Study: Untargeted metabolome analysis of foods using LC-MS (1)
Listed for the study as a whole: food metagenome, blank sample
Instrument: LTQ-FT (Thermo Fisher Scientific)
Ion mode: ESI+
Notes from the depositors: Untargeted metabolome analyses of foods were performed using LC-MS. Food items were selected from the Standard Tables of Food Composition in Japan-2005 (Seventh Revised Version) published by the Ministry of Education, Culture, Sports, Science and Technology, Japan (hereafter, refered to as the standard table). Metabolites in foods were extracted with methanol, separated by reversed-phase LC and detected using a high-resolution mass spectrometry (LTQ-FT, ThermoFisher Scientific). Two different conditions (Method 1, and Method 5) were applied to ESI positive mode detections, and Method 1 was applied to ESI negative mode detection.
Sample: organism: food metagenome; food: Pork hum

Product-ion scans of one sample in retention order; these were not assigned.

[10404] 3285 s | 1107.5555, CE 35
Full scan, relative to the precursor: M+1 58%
**strong, > 25 %** 708.364
**weak, ≤ 25 %** 339.271 391.020 795.963 959.459

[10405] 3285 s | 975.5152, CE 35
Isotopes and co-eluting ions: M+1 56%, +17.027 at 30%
**strong, > 25 %** 813.394 816.645 937.693 951.398
**weak, ≤ 25 %** 439.332 615.371 632.783 637.113 757.359 829.924 899.800 907.345

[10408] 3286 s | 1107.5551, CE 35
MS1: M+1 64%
**strong, > 25 %** 488.377 494.007 541.367 638.476 931.483 1013.501 1052.654 1071.639 1078.635 1080.838 1088.911 1089.595 1091.051
**weak, ≤ 25 %** 593.544 606.976 712.521 904.668

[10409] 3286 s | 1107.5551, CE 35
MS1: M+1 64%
**strong, > 25 %** 573.577 777.500 892.169 946.028 949.813 959.798 989.635 993.300 1029.147 1058.714 1090.529
**weak, ≤ 25 %** 620.754 795.258 862.399 1091.746

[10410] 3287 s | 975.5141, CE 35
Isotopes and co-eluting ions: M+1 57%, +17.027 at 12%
**strong, > 25 %** 430.904 615.206 732.383 780.821 824.221 859.113 875.850 887.607 942.885 943.999 947.668 957.118
**weak, ≤ 25 %** 483.584 597.829 604.980 633.192 813.464 893.423 931.653 939.881 953.433 966.944

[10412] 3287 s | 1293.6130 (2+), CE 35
**strong, > 25 %** 1901.452 1954.506 1964.447 1965.896 1981.653
**weak, ≤ 25 %** 1788.547 1908.687 1921.946 1933.323 1968.232 1969.297 1972.306 1979.157 1979.872 1983.809 1988.353 1991.625 1996.800 1997.675

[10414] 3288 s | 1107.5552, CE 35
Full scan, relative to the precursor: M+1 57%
**strong, > 25 %** 589.149 615.080 683.520 839.575 946.471
**weak, ≤ 25 %** 411.052 462.026 984.473 1044.791

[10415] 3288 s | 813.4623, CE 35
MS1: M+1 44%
**strong, > 25 %** 439.353 457.408 597.474 615.376
**weak, ≤ 25 %** 351.253 381.405 579.414 614.750 633.246 701.180 701.783 731.438 733.523

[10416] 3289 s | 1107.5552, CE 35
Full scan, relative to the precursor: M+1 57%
**strong, > 25 %** 358.345 766.311 932.326 945.328 1008.130 1060.791 1085.280
**weak, ≤ 25 %** 439.209 568.132 579.208 582.614 730.441 898.610 1032.736 1071.705 1090.843

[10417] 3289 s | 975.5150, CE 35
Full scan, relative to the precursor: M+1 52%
**strong, > 25 %** 338.830 421.513 546.987 597.446 615.404 640.822 802.947 932.906 957.193
**weak, ≤ 25 %** 404.334 498.355 607.775 651.365 779.257 801.829 804.432 813.455 817.081 946.661

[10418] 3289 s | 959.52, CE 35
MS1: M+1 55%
**strong, > 25 %** 712.128 942.820

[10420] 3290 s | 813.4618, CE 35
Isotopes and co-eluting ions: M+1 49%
**strong, > 25 %** 439.331 457.304 597.414 615.386 633.126
**weak, ≤ 25 %** 299.053 365.155 380.964 399.401 403.360 405.274 421.429 506.422 579.372 606.011 701.493 732.542 733.557 793.623

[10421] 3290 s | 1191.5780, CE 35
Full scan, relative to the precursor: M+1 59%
**strong, > 25 %** 736.611 805.323 883.563 887.384 1097.161 1168.304
**weak, ≤ 25 %** 633.874 822.037 927.253 1026.178 1124.954

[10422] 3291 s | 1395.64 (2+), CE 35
**strong, > 25 %** 1927.458 1942.331 1971.795 1997.878
**weak, ≤ 25 %** 1798.235 1823.439 1839.578 1897.150 1901.117 1911.785 1935.621 1946.113 1951.646 1952.467 1957.483 1961.715 1974.755 1975.505 1982.280 1984.103 1989.129 1995.771

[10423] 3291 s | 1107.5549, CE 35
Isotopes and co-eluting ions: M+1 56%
**strong, > 25 %** 940.817 955.548
**weak, ≤ 25 %** 1033.389

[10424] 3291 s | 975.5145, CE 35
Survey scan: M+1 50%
**strong, > 25 %** 457.344 458.303 475.698 508.310 597.584 615.383 632.532 633.974 753.896 813.301 875.448 886.706 953.178
**weak, ≤ 25 %** 422.491 440.348 482.774 526.376 616.424 759.618 772.557 800.220 948.690

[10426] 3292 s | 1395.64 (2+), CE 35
**strong, > 25 %** 1882.678 1940.368 1965.456 1967.021 1968.490 1973.289 1974.682 1982.304 1994.488 1997.600
**weak, ≤ 25 %** 1770.646 1927.525 1928.651 1933.855 1938.320 1957.854 1959.638 1975.492 1976.141 1977.654 1985.396 1991.005

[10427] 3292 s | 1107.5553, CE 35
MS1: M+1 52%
**strong, > 25 %** 413.377 422.205 697.220 761.497 997.558
**weak, ≤ 25 %** 346.164

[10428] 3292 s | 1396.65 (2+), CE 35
**strong, > 25 %** 1882.844 1898.455 1936.023 1940.710 1948.981 1958.203 1961.446 1964.748 1972.388 1974.765 1975.383 1979.756 1982.496
**weak, ≤ 25 %** 1893.833 1916.326 1927.002 1948.017 1965.477 1978.633 1984.343 1986.422 1990.097

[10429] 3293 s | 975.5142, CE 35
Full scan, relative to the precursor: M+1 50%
**strong, > 25 %** 615.019 653.277 950.914 955.063
**weak, ≤ 25 %** 302.974 440.437 457.447 458.460 483.661 616.533 621.461 632.597 634.380 668.073 813.212 814.510 895.815 948.653 953.765

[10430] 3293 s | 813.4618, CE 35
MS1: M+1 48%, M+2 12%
**strong, > 25 %** 439.382 457.269 597.311 615.350
**weak, ≤ 25 %** 363.332 421.383 501.563 632.707 633.390 681.315 688.032 701.730 730.391 732.636 752.152 769.204 774.260 789.130 794.365

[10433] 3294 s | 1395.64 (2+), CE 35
**strong, > 25 %** 1906.114 1944.713 1951.784 1959.178 1990.813 1992.941
**weak, ≤ 25 %** 1857.758 1890.384 1905.366 1932.168 1935.329 1939.205 1963.699 1973.860 1974.764 1977.159 1982.565 1985.344 1986.778 1989.592 1997.972 1999.854

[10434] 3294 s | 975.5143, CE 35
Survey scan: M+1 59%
**strong, > 25 %** 291.012 422.469 439.523 457.247 615.371 616.538 633.334 871.519 932.566
**weak, ≤ 25 %** 421.510 438.460 579.530 597.644 599.704 633.989 638.121 671.254 695.417 812.969 813.773 948.337

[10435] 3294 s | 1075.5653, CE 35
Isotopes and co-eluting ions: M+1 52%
**strong, > 25 %** 793.822 814.323 883.712 1020.075 1053.566
**weak, ≤ 25 %** 665.071 712.583 731.816 799.685 811.261 847.635 868.128 1057.661

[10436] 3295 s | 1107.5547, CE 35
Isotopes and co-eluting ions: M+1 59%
**strong, > 25 %** 439.294 789.133 1004.081 1028.578 1100.689
**weak, ≤ 25 %** 962.593 1064.389

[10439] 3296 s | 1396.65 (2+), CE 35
**strong, > 25 %** 1954.176 1969.116 1976.338 1980.317 1982.116 1986.339 1988.939 1993.471 1999.813
**weak, ≤ 25 %** 1864.202 1876.628 1895.158 1948.815 1949.421 1952.469 1960.409 1967.313 1971.173 1979.418 1981.382 1991.102 1995.457

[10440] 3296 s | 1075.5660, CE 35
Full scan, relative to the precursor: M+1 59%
**strong, > 25 %** 461.417 1061.606
**weak, ≤ 25 %** 668.462 803.971

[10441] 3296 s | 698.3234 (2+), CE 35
**strong, > 25 %** 662.949 680.375 818.344 882.637
**weak, ≤ 25 %** 184.343 330.338 464.279 482.758 543.067 599.312 603.612 619.958 667.314 827.639 924.554 996.210 1076.702 1105.328

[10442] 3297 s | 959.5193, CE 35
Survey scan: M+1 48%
**strong, > 25 %** 873.545 895.570 898.632 901.667 916.607 920.548 946.359
**weak, ≤ 25 %** 470.220 565.071 680.447 711.445 729.458 742.397 796.826 839.818 943.491 945.339

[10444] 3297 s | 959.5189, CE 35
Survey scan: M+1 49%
**strong, > 25 %** 457.468 615.331 813.270 918.634
**weak, ≤ 25 %** 439.403 826.117 940.220 941.042

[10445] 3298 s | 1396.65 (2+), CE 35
**strong, > 25 %** 1949.271 1953.765 1968.314
**weak, ≤ 25 %** 1859.937 1875.715 1902.271 1939.273 1946.715 1947.754 1955.186 1959.215 1961.111 1964.060 1974.527 1977.572 1978.361 1982.010 1983.525 1990.547 1995.449 1996.643 1999.218

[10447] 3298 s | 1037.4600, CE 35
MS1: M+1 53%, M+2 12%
**strong, > 25 %** 822.385 828.205 875.819 889.964 975.703
**weak, ≤ 25 %** 531.335 545.420 566.247 695.666 716.439 785.598 810.778 829.777 845.312 882.707 993.503 1000.029 1019.343

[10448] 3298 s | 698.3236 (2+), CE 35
**strong, > 25 %** 354.332 611.349 630.739 639.724 675.561 679.327 680.684 785.065 821.497 1009.841
**weak, ≤ 25 %** 284.838 386.264 434.073 453.332 462.417 499.282 545.403 617.525 626.349 670.119 861.291 1187.326

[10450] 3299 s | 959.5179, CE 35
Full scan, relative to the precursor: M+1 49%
**strong, > 25 %** 580.474 616.554 815.150 831.055 859.360 874.104 892.659 893.270
**weak, ≤ 25 %** 359.347 640.260 820.051

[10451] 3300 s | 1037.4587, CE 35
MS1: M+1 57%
**strong, > 25 %** 593.936 872.314 890.568 900.996 913.573 1018.727
**weak, ≤ 25 %** 448.677 837.119 1004.775 1023.752

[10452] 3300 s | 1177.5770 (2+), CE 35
**strong, > 25 %** 1942.039 1965.413 1977.958 1987.298 1989.185
**weak, ≤ 25 %** 1837.310 1860.997 1918.420 1920.411 1933.190 1948.169 1950.704 1954.116 1960.476 1968.480 1982.257 1985.327 1991.328 1994.157 1996.396

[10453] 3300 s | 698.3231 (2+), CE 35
**strong, > 25 %** 378.474 544.461 599.505 639.719 654.385 680.293 777.721
**weak, ≤ 25 %** 250.409 448.752 547.939 672.226 675.084 1167.577

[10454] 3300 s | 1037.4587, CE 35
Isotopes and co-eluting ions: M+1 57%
**strong, > 25 %** 302.917 937.745
**weak, ≤ 25 %** 567.042

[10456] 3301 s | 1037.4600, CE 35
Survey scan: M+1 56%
**strong, > 25 %** 622.247 682.210 932.625 1025.576
**weak, ≤ 25 %** 397.776 566.320 665.559 793.744 843.924 849.486

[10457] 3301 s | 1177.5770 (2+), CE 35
**strong, > 25 %** 1835.511 1907.300 1920.085 1925.482 1941.585 1950.490 1951.228 1962.013 1967.073 1970.480 1973.239 1979.057 1984.141 1985.402 1987.804 1991.095 1992.529 1995.460 1997.023
**weak, ≤ 25 %** 1109.356 1879.279 1914.879

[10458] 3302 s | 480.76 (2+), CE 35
**strong, > 25 %** 369.437 389.048 389.713 396.468 397.777 399.470 445.485 463.277 575.249 580.232 653.898 795.067 813.025 915.024
**weak, ≤ 25 %** 161.008 246.939 256.863 407.273 411.227 427.321 435.375 814.213

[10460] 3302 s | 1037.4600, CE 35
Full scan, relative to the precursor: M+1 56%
**strong, > 25 %** 855.499 945.817 1007.053 1026.110
**weak, ≤ 25 %** 336.247 499.752 524.857 695.532 724.184 828.722 863.069 877.598 951.363 968.549 1019.174 1020.497

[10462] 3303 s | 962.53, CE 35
**strong, > 25 %** 266.234 293.895 324.944 440.191 617.339 653.514 752.611 758.355 826.948 859.293 865.602 929.422 934.628 943.859 944.789
**weak, ≤ 25 %** 481.541 806.347

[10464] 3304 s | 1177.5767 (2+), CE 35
**strong, > 25 %** 1905.206 1925.539 1948.200 1961.368 1962.218 1965.444 1979.807 1988.119 1995.153 1998.350
**weak, ≤ 25 %** 1808.810 1819.062 1862.415 1924.019 1930.611 1933.545 1954.634 1970.699 1974.203 1975.842 1981.129 1990.829

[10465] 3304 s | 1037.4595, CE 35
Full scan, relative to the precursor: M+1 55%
**strong, > 25 %** 489.270 810.112 965.296
**weak, ≤ 25 %** 684.138 686.466 893.005

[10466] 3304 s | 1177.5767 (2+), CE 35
**strong, > 25 %** 1869.278 1918.061 1924.074 1950.462 1976.181 1980.389 1981.882
**weak, ≤ 25 %** 1836.781 1872.675 1896.233 1937.237 1944.779 1945.496 1956.248 1967.255 1975.089 1983.416 1985.763 1987.008 1989.207 1992.078 1998.035

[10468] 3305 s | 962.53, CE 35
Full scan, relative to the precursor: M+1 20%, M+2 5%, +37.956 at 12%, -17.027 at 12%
**strong, > 25 %** 849.639 877.189 902.925 934.966 952.689
**weak, ≤ 25 %** 487.138 494.335 542.342 674.488 710.605 735.402 859.557 944.222 947.185 951.250

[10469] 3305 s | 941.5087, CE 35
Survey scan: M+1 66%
**strong, > 25 %** 590.273 840.353 843.773 857.573 875.461
**weak, ≤ 25 %** 548.213 597.280 771.558

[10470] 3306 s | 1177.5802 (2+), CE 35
**strong, > 25 %** 1861.611 1892.988 1905.543 1917.936 1935.272 1943.687 1946.247 1971.641 1982.336 1992.359
**weak, ≤ 25 %** 1837.831 1840.849 1900.495 1930.714 1951.454 1952.495 1959.447 1961.617 1965.319 1966.820 1970.196 1990.564

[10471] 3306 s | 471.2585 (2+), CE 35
**strong, > 25 %** 267.235 317.156 341.098 351.213 358.454 395.364 397.589 451.444 453.321 536.229 632.806 795.319
**weak, ≤ 25 %** 154.398 241.335 277.336 308.970 325.453 335.225 340.136 398.246 429.306 616.913

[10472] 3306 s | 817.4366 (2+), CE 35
**strong, > 25 %** 742.698 751.816 994.608
**weak, ≤ 25 %** 425.672 456.842 459.316 617.479 619.479 629.279 640.669 658.462 681.277 697.762 752.785 793.531 847.452 886.271 961.781 1017.614 1091.640 1390.140 1597.655

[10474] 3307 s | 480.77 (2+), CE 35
**strong, > 25 %** 360.919 364.697 377.566 390.196 407.117 443.426 462.379 463.362 464.966 647.007 813.250
**weak, ≤ 25 %** 283.222 376.533 394.743 395.387 418.536 435.862 444.605 471.123 517.582 615.385 794.640

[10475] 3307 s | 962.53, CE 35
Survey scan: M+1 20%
**strong, > 25 %** 458.443 779.497 893.095 928.816 930.653 944.727
**weak, ≤ 25 %** 460.777 638.681 742.483 865.294 878.650 943.497 946.037

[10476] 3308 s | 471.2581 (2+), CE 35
**strong, > 25 %** 273.210 298.921 358.270 389.670 398.240 421.304 429.999 441.683 453.312 473.746 633.233 795.084 795.725
**weak, ≤ 25 %** 132.928 196.471 382.442 394.786 457.227 485.294 548.551 615.790 695.491

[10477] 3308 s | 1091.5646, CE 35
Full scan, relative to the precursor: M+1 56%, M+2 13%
**strong, > 25 %** 604.812 689.928 819.788 1033.759 1034.570 1078.812
**weak, ≤ 25 %** 989.454

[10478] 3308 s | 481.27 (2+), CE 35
**strong, > 25 %** 239.105 398.196 407.126 796.529 814.272
**weak, ≤ 25 %** 140.046 212.682 245.079 283.443 301.308 324.299 359.513 398.889 401.210 411.079 435.514 440.491 463.299 464.695 632.820 640.103 815.395

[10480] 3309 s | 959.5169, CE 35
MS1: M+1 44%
**strong, > 25 %** 457.263 597.283 615.254 632.987 813.179
**weak, ≤ 25 %** 421.280 439.166 579.454 621.318 622.257 651.103 778.557 779.241 800.632 813.856 814.488 867.174 908.576 914.132 938.450 941.521 942.455

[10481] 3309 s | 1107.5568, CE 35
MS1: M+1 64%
**strong, > 25 %** 537.170 687.750 929.038 981.283 1086.274
**weak, ≤ 25 %** 589.323 1078.829

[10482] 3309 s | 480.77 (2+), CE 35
**strong, > 25 %** 300.848 398.234 436.299 445.066 462.199 463.165
**weak, ≤ 25 %** 230.168 312.928 349.079 390.737 398.940 647.205

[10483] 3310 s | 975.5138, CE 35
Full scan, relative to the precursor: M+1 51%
**strong, > 25 %** 456.849 457.527 597.266 813.452 856.194 859.674 910.002 972.358
**weak, ≤ 25 %** 421.465 428.105 510.568 615.504 633.668 769.327
